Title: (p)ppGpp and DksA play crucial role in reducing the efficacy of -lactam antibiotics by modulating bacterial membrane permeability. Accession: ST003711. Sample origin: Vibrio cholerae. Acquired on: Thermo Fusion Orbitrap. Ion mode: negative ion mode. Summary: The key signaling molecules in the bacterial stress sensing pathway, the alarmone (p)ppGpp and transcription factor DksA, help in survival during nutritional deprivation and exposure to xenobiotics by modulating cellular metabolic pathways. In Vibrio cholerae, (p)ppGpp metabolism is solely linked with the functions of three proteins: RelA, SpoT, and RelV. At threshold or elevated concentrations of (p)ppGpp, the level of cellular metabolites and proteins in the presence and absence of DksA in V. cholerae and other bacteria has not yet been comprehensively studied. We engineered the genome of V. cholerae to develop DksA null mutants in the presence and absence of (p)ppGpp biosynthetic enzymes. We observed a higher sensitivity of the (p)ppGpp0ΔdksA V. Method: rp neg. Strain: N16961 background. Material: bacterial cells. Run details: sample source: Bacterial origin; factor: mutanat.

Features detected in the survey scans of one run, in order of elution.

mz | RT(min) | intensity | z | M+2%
422.991 | 8.40 | 9.0e3 | - | -
277.009 | 8.40 | 8.3e3 | - | -
155.010 | 8.40 | 8.2e3 | - | -
299.016 | 8.40 | 6.8e3 | - | -
331.022 | 8.40 | 6.4e3 | - | -
171.103 | 8.43 | 3.7e4 | - | -
268.985 | 8.43 | 2.9e4 | - | -
333.018 | 8.43 | 2.0e4 | - | -
170.987 | 8.43 | 1.3e4 | - | -
272.981 | 8.43 | 1.1e4 | - | -
281.006 | 8.43 | 8.8e3 | - | -
337.013 | 8.43 | 8.5e3 | - | -
346.997 | 8.43 | 8.1e3 | - | -
253.011 | 8.46 | 1.4e4 | - | -
462.879 | 8.46 | 1.0e4 | - | -
315.028 | 8.46 | 1.0e4 | - | -
354.003 | 8.46 | 1.0e4 | - | -
440.889 | 8.46 | 8.9e3 | - | -
381.868 | 8.46 | 7.2e3 | - | -
656.885 | 8.46 | 6.7e3 | - | -
259.934 | 8.49 | 3.4e4 | - | -
250.995 | 8.49 | 2.3e4 | - | -
301.012 | 8.49 | 1.4e4 | - | -
352.988 | 8.49 | 1.2e4 | - | -
325.988 | 8.49 | 1.0e4 | - | -
486.903 | 8.49 | 9.3e3 | - | -
424.912 | 8.49 | 8.5e3 | - | -
317.952 | 8.49 | 7.0e3 | - | -
465.001 | 8.49 | 5.7e3 | - | -
235.020 | 8.49 | 5.7e3 | - | -
224.996 | 8.52 | 3.7e4 | - | -
164.927 | 8.52 | 3.1e4 | - | -
319.003 | 8.52 | 2.8e4 | - | -
274.996 | 8.52 | 2.2e4 | - | -
327.921 | 8.52 | 2.1e4 | - | -
360.239 | 8.52 | 2.0e4 | - | -
227.011 | 8.52 | 1.9e4 | - | -
186.999 | 8.52 | 1.8e4 | - | -
572.852 | 8.52 | 9.6e3 | - | -
198.932 | 8.52 | 8.3e3 | - | -
387.115 | 8.52 | 8.1e3 | - | -
239.011 | 8.52 | 7.7e3 | - | -
317.892 | 8.52 | 7.4e3 | - | -
453.868 | 8.52 | 7.1e3 | - | -
303.028 | 8.52 | 7.0e3 | - | -
412.899 | 8.52 | 6.6e3 | - | -
508.877 | 8.52 | 6.4e3 | - | -
199.098 | 8.52 | 6.4e3 | - | -
307.003 | 8.55 | 2.1e4 | - | -
215.922 | 8.55 | 2.0e4 | - | -
391.897 | 8.55 | 2.0e4 | - | -
205.009 | 8.55 | 1.4e4 | - | -
309.014 | 8.55 | 1.1e4 | - | -
260.916 | 8.55 | 1.0e4 | - | -
282.941 | 8.55 | 9.9e3 | - | -
298.888 | 8.55 | 8.6e3 | - | -
599.871 | 8.55 | 8.3e3 | - | -
227.967 | 8.55 | 6.8e3 | - | -
306.982 | 8.58 | 3.5e4 | - | -
288.992 | 8.58 | 3.3e4 | - | -
236.996 | 8.58 | 1.9e4 | - | -
321.018 | 8.58 | 1.5e4 | - | -
356.024 | 8.58 | 1.0e4 | - | -
527.872 | 8.58 | 1.0e4 | - | -
300.992 | 8.61 | 3.2e4 | - | -
255.922 | 8.61 | 2.0e4 | - | -
174.999 | 8.61 | 1.9e4 | - | -
207.005 | 8.61 | 1.4e4 | - | -
355.004 | 8.61 | 1.2e4 | - | -
195.005 | 8.61 | 1.2e4 | - | -
233.004 | 8.61 | 1.1e4 | - | -
352.912 | 8.61 | 9.9e3 | - | -
198.923 | 8.61 | 7.4e3 | - | -
447.919 | 8.61 | 6.5e3 | - | -
351.009 | 8.64 | 3.7e4 | - | -
190.994 | 8.64 | 2.2e4 | - | -
325.013 | 8.64 | 2.0e4 | - | -
588.898 | 8.64 | 1.8e4 | - | -
243.956 | 8.64 | 1.5e4 | - | -
300.902 | 8.64 | 1.5e4 | - | -
343.979 | 8.64 | 1.1e4 | - | -
288.937 | 8.64 | 8.9e3 | - | -
498.916 | 8.64 | 8.6e3 | - | -
239.093 | 8.64 | 8.5e3 | - | -
400.910 | 8.64 | 8.3e3 | - | -
269.042 | 8.64 | 6.0e3 | - | -
223.000 | 8.67 | 3.7e4 | - | -
395.909 | 8.67 | 2.4e4 | - | -
271.001 | 8.67 | 2.4e4 | - | -
278.991 | 8.67 | 2.1e4 | - | -
319.039 | 8.67 | 1.7e4 | - | -
152.035 | 8.67 | 1.7e4 | - | -
543.213 | 8.67 | 1.4e4 | - | -
301.048 | 8.67 | 9.2e3 | - | -
401.025 | 8.67 | 8.8e3 | - | -
284.981 | 8.67 | 8.7e3 | - | -
364.878 | 8.67 | 7.7e3 | - | -
339.009 | 8.70 | 3.6e4 | - | -
242.986 | 8.70 | 3.4e4 | - | -
257.002 | 8.70 | 2.1e4 | - | -
265.011 | 8.70 | 1.5e4 | - | -
312.992 | 8.70 | 1.4e4 | - | -
504.865 | 8.70 | 1.1e4 | - | -
396.994 | 8.70 | 9.4e3 | - | -
340.900 | 8.70 | 9.3e3 | - | -
225.016 | 8.70 | 8.1e3 | - | -
103.976 | 8.70 | 6.1e3 | - | -
369.036 | 8.73 | 3.2e4 | - | -
260.997 | 8.73 | 3.0e4 | - | -
324.993 | 8.73 | 2.8e4 | - | -
294.999 | 8.73 | 2.6e4 | - | -
252.991 | 8.73 | 2.6e4 | - | -
269.002 | 8.73 | 2.4e4 | - | -
365.025 | 8.73 | 1.9e4 | - | -
263.012 | 8.73 | 1.8e4 | - | -
130.983 | 8.73 | 1.8e4 | - | -
582.881 | 8.73 | 1.8e4 | - | -
430.928 | 8.73 | 1.4e4 | - | -
342.003 | 8.73 | 1.3e4 | - | -
335.034 | 8.73 | 8.4e3 | - | -
228.964 | 8.73 | 8.0e3 | - | -
267.026 | 8.73 | 6.3e3 | - | -
311.013 | 8.76 | 2.8e4 | - | -
286.976 | 8.76 | 2.5e4 | - | -
317.023 | 8.76 | 1.7e4 | - | -
202.994 | 8.76 | 1.7e4 | - | -
463.021 | 8.76 | 1.6e4 | - | -
232.915 | 8.76 | 1.6e4 | - | -
396.891 | 8.76 | 9.7e3 | - | -
379.004 | 8.76 | 8.4e3 | - | -
292.987 | 8.79 | 3.0e4 | - | -
218.989 | 8.79 | 2.1e4 | - | -
298.997 | 8.79 | 1.5e4 | - | -
235.000 | 8.79 | 1.4e4 | - | -
300.969 | 8.79 | 1.3e4 | - | -
91.014 | 8.79 | 1.3e4 | - | -
650.869 | 8.79 | 8.8e3 | - | -
446.906 | 8.82 | 3.2e4 | - | -
289.008 | 8.82 | 3.1e4 | - | -
383.015 | 8.82 | 3.0e4 | - | -
323.909 | 8.82 | 2.8e4 | - | -
285.017 | 8.82 | 1.5e4 | - | -
379.931 | 8.82 | 1.4e4 | - | -
445.032 | 8.82 | 1.3e4 | - | -
200.998 | 8.82 | 1.3e4 | - | -
406.021 | 8.82 | 9.3e3 | - | -
354.984 | 8.85 | 3.4e4 | - | -
157.012 | 8.85 | 3.0e4 | - | -
279.127 | 8.85 | 2.4e4 | - | -
224.979 | 8.85 | 1.4e4 | - | -
578.869 | 8.85 | 1.3e4 | - | -
301.008 | 8.85 | 1.3e4 | - | -
251.011 | 8.85 | 1.3e4 | - | -
269.022 | 8.85 | 1.2e4 | - | -
477.038 | 8.85 | 1.1e4 | - | -
401.926 | 8.88 | 3.5e4 | - | -
362.941 | 8.88 | 3.4e4 | - | -
223.097 | 8.88 | 2.5e4 | - | -
146.961 | 8.88 | 1.9e4 | - | -
537.901 | 8.88 | 1.8e4 | - | -
413.026 | 8.88 | 1.4e4 | - | -
397.031 | 8.88 | 1.3e4 | - | -
297.017 | 8.88 | 1.3e4 | - | -
243.006 | 8.88 | 1.3e4 | - | -
325.906 | 8.88 | 1.2e4 | - | -
443.016 | 8.88 | 1.1e4 | - | -
294.954 | 8.91 | 3.3e4 | - | -
303.007 | 8.91 | 3.1e4 | - | -
371.015 | 8.91 | 2.5e4 | - | -
376.904 | 8.91 | 1.3e4 | - | -
385.880 | 8.91 | 1.0e4 | - | -
249.016 | 8.91 | 9.1e3 | - | -
389.006 | 8.94 | 3.6e4 | - | -
374.907 | 8.94 | 3.2e4 | - | -
520.910 | 8.94 | 2.7e4 | - | -
322.977 | 8.94 | 2.6e4 | - | -
415.021 | 8.94 | 2.6e4 | - | -
459.884 | 8.94 | 1.5e4 | - | -
436.877 | 8.94 | 1.4e4 | - | -
229.009 | 8.94 | 1.4e4 | - | -
99.926 | 8.94 | 1.2e4 | - | -
384.862 | 8.94 | 1.1e4 | - | -
271.018 | 8.94 | 1.1e4 | - | -
197.003 | 8.94 | 8.9e3 | - | -
287.012 | 8.97 | 3.7e4 | - | -
433.012 | 8.97 | 3.6e4 | - | -
197.963 | 8.97 | 3.5e4 | - | -
274.992 | 8.97 | 3.4e4 | - | -
343.020 | 8.97 | 3.0e4 | - | -
315.007 | 8.97 | 2.6e4 | - | -
255.006 | 8.97 | 2.2e4 | - | -
174.002 | 8.97 | 2.0e4 | - | -
394.976 | 8.97 | 2.0e4 | - | -
353.025 | 8.97 | 2.0e4 | - | -
299.012 | 8.97 | 1.9e4 | - | -
347.014 | 8.97 | 1.9e4 | - | -
220.984 | 8.97 | 1.8e4 | - | -
94.995 | 8.97 | 1.7e4 | - | -
254.986 | 8.97 | 1.7e4 | - | -
308.916 | 8.97 | 1.6e4 | - | -
270.981 | 8.97 | 1.5e4 | - | -
92.928 | 8.97 | 1.4e4 | - | -
277.011 | 8.97 | 8.9e3 | - | -
104.954 | 9.00 | 3.7e4 | - | -
283.001 | 9.00 | 3.1e4 | - | -
166.051 | 9.00 | 3.0e4 | - | -
469.913 | 9.00 | 2.5e4 | - | -
394.891 | 9.00 | 2.5e4 | - | -
348.993 | 9.00 | 2.2e4 | - | -
401.042 | 9.00 | 2.0e4 | - | -
359.993 | 9.00 | 1.2e4 | - | -
289.028 | 9.00 | 1.0e4 | - | -
94.925 | 9.00 | 8.8e3 | - | -
325.029 | 9.00 | 8.1e3 | - | -
344.996 | 9.03 | 3.0e4 | - | -
367.020 | 9.03 | 2.7e4 | - | -
281.143 | 9.03 | 2.5e4 | - | -
240.929 | 9.03 | 1.9e4 | - | -
316.987 | 9.03 | 1.9e4 | - | -
293.003 | 9.03 | 1.6e4 | - | -
170.944 | 9.03 | 1.5e4 | - | -
91.014 | 9.03 | 1.4e4 | - | -
249.964 | 9.03 | 9.8e3 | - | -
364.878 | 9.03 | 8.8e3 | - | -
465.018 | 9.06 | 3.7e4 | - | -
221.082 | 9.06 | 2.4e4 | - | -
286.992 | 9.06 | 2.3e4 | - | -
267.006 | 9.06 | 2.1e4 | - | -
349.029 | 9.06 | 1.3e4 | - | -
170.871 | 9.06 | 1.3e4 | - | -
311.944 | 9.06 | 1.2e4 | - | -
301.028 | 9.06 | 1.0e4 | - | -
248.979 | 9.06 | 9.6e3 | - | -
312.990 | 9.09 | 3.0e4 | - | -
335.014 | 9.09 | 2.9e4 | - | -
339.005 | 9.09 | 2.5e4 | - | -
319.019 | 9.09 | 2.3e4 | - | -
398.990 | 9.09 | 2.0e4 | - | -
407.014 | 9.09 | 1.9e4 | - | -
318.999 | 9.09 | 1.8e4 | - | -
510.882 | 9.09 | 1.8e4 | - | -
295.002 | 9.09 | 1.5e4 | - | -
360.992 | 9.09 | 1.5e4 | - | -
383.051 | 9.09 | 1.1e4 | - | -
162.999 | 9.09 | 9.9e3 | - | -
365.004 | 9.12 | 3.2e4 | - | -
272.997 | 9.12 | 3.0e4 | - | -
307.019 | 9.12 | 2.7e4 | - | -
162.982 | 9.12 | 2.7e4 | - | -
514.894 | 9.12 | 2.5e4 | - | -
433.048 | 9.12 | 2.2e4 | - | -
214.994 | 9.12 | 2.1e4 | - | -
342.984 | 9.12 | 2.1e4 | - | -
296.890 | 9.12 | 1.6e4 | - | -
402.985 | 9.12 | 1.3e4 | - | -
507.029 | 9.12 | 8.7e3 | - | -
258.981 | 9.15 | 3.0e4 | - | -
436.987 | 9.15 | 2.9e4 | - | -
399.026 | 9.15 | 2.2e4 | - | -
230.986 | 9.15 | 1.4e4 | - | -
328.904 | 9.15 | 1.1e4 | - | -
393.016 | 9.17 | 2.9e4 | - | -
404.981 | 9.17 | 2.5e4 | - | -
447.027 | 9.17 | 2.4e4 | - | -
442.894 | 9.17 | 2.3e4 | - | -
403.021 | 9.17 | 2.3e4 | - | -
445.011 | 9.17 | 2.2e4 | - | -
313.009 | 9.17 | 1.8e4 | - | -
427.021 | 9.17 | 1.5e4 | - | -
339.025 | 9.17 | 1.5e4 | - | -
321.014 | 9.17 | 1.4e4 | - | -
474.008 | 9.17 | 1.1e4 | - | -
451.039 | 9.20 | 3.8e4 | - | -
332.998 | 9.20 | 3.6e4 | - | -
468.993 | 9.20 | 3.5e4 | - | -
317.003 | 9.20 | 3.4e4 | - | -
406.996 | 9.20 | 3.1e4 | - | -
481.012 | 9.20 | 2.5e4 | - | -
296.978 | 9.20 | 2.4e4 | - | -
310.993 | 9.20 | 1.9e4 | - | -
366.984 | 9.20 | 1.7e4 | - | -
178.994 | 9.20 | 1.5e4 | - | -
327.007 | 9.20 | 1.3e4 | - | -
461.043 | 9.20 | 1.2e4 | - | -
515.014 | 9.23 | 3.7e4 | - | -
382.995 | 9.23 | 3.5e4 | - | -
463.161 | 9.23 | 2.8e4 | - | -
421.011 | 9.23 | 2.6e4 | - | -
372.974 | 9.23 | 2.1e4 | - | -
292.983 | 9.23 | 1.7e4 | - | -
330.982 | 9.23 | 1.3e4 | - | -
415.057 | 9.23 | 1.2e4 | - | -
377.004 | 9.26 | 2.3e4 | - | -
425.023 | 9.26 | 1.6e4 | - | -
385.031 | 9.26 | 1.4e4 | - | -
397.010 | 9.29 | 3.0e4 | - | -
312.992 | 9.29 | 1.7e4 | - | -
375.026 | 9.29 | 1.7e4 | - | -
527.034 | 9.29 | 1.5e4 | - | -
429.037 | 9.29 | 1.4e4 | - | -
417.017 | 9.32 | 3.7e4 | - | -
357.015 | 9.32 | 2.7e4 | - | -
329.234 | 9.32 | 2.6e4 | - | -
363.006 | 9.32 | 2.6e4 | - | -
463.002 | 9.32 | 2.5e4 | - | -
453.018 | 9.32 | 2.4e4 | - | -
173.118 | 9.32 | 2.3e4 | - | -
480.992 | 9.32 | 2.2e4 | - | -
349.009 | 9.32 | 2.1e4 | - | -
465.054 | 9.32 | 2.0e4 | - | -
369.015 | 9.32 | 1.9e4 | - | -
359.013 | 9.32 | 1.7e4 | - | -
379.020 | 9.32 | 1.7e4 | - | -
159.979 | 9.32 | 1.6e4 | - | -
463.038 | 9.32 | 1.6e4 | - | -
411.026 | 9.32 | 1.5e4 | - | -
459.027 | 9.32 | 1.4e4 | - | -
413.042 | 9.32 | 1.3e4 | - | -
609.038 | 9.32 | 1.3e4 | - | -
566.991 | 9.32 | 1.2e4 | - | -
497.061 | 9.32 | 1.1e4 | - | -
491.034 | 9.32 | 1.0e4 | - | -
420.992 | 9.35 | 3.5e4 | - | -
400.985 | 9.35 | 3.1e4 | - | -
394.994 | 9.35 | 2.8e4 | - | -
497.024 | 9.35 | 2.6e4 | - | -
429.017 | 9.35 | 2.6e4 | - | -
529.030 | 9.35 | 2.3e4 | - | -
431.032 | 9.35 | 2.2e4 | - | -
409.010 | 9.35 | 2.2e4 | - | -
381.015 | 9.35 | 2.1e4 | - | -
515.051 | 9.35 | 2.0e4 | - | -
457.029 | 9.35 | 1.9e4 | - | -
345.015 | 9.35 | 1.8e4 | - | -
479.034 | 9.35 | 1.7e4 | - | -
435.027 | 9.35 | 1.6e4 | - | -
495.045 | 9.35 | 1.5e4 | - | -
389.025 | 9.35 | 1.4e4 | - | -
484.988 | 9.35 | 1.3e4 | - | -
449.043 | 9.35 | 1.3e4 | - | -
308.978 | 9.35 | 1.2e4 | - | -
377.022 | 9.35 | 1.1e4 | - | -
449.023 | 9.38 | 3.6e4 | - | -
447.007 | 9.38 | 3.5e4 | - | -
356.996 | 9.38 | 3.4e4 | - | -
411.007 | 9.38 | 3.2e4 | - | -
290.987 | 9.38 | 3.0e4 | - | -
503.014 | 9.38 | 2.8e4 | - | -
392.981 | 9.38 | 2.8e4 | - | -
483.045 | 9.38 | 2.8e4 | - | -
481.029 | 9.38 | 2.5e4 | - | -
401.005 | 9.38 | 2.3e4 | - | -
424.986 | 9.38 | 2.0e4 | - | -
391.020 | 9.38 | 1.8e4 | - | -
280.986 | 9.38 | 1.5e4 | - | -
362.988 | 9.41 | 2.4e4 | - | -
332.979 | 9.41 | 2.2e4 | - | -
406.976 | 9.41 | 1.9e4 | - | -
344.979 | 9.44 | 2.0e4 | - | -
364.985 | 9.47 | 2.3e4 | - | -
428.997 | 9.50 | 3.0e4 | - | -
439.001 | 9.50 | 2.7e4 | - | -
366.999 | 9.50 | 2.5e4 | - | -
331.000 | 9.50 | 2.4e4 | - | -
486.984 | 9.50 | 2.4e4 | - | -
443.013 | 9.50 | 2.4e4 | - | -
561.036 | 9.50 | 2.3e4 | - | -
461.023 | 9.50 | 2.2e4 | - | -
401.022 | 9.50 | 2.1e4 | - | -
473.023 | 9.50 | 1.5e4 | - | -
380.996 | 9.53 | 3.2e4 | - | -
547.021 | 9.53 | 3.2e4 | - | -
399.006 | 9.53 | 3.1e4 | - | -
387.006 | 9.53 | 2.8e4 | - | -
499.040 | 9.53 | 1.3e4 | - | -
579.027 | 9.56 | 3.3e4 | - | -
518.990 | 9.56 | 3.1e4 | - | -
379.156 | 9.56 | 2.9e4 | - | -
439.019 | 9.56 | 2.7e4 | - | -
485.024 | 9.56 | 2.5e4 | - | -
643.040 | 9.56 | 2.2e4 | - | -
471.025 | 9.56 | 1.7e4 | - | -
511.040 | 9.56 | 1.7e4 | - | -
577.032 | 9.56 | 1.7e4 | - | -
498.984 | 9.56 | 1.7e4 | - | -
525.035 | 9.56 | 1.6e4 | - | -
413.022 | 9.56 | 1.6e4 | - | -
421.028 | 9.56 | 1.5e4 | - | -
174.002 | 9.56 | 1.5e4 | - | -
583.002 | 9.59 | 3.6e4 | - | -
419.012 | 9.59 | 3.6e4 | - | -
565.011 | 9.59 | 3.6e4 | - | -
550.996 | 9.59 | 3.5e4 | - | -
464.998 | 9.59 | 3.5e4 | - | -
533.042 | 9.59 | 3.2e4 | - | -
352.984 | 9.59 | 3.1e4 | - | -
488.998 | 9.59 | 2.9e4 | - | -
384.990 | 9.59 | 2.8e4 | - | -
368.979 | 9.59 | 2.7e4 | - | -
513.035 | 9.59 | 2.5e4 | - | -
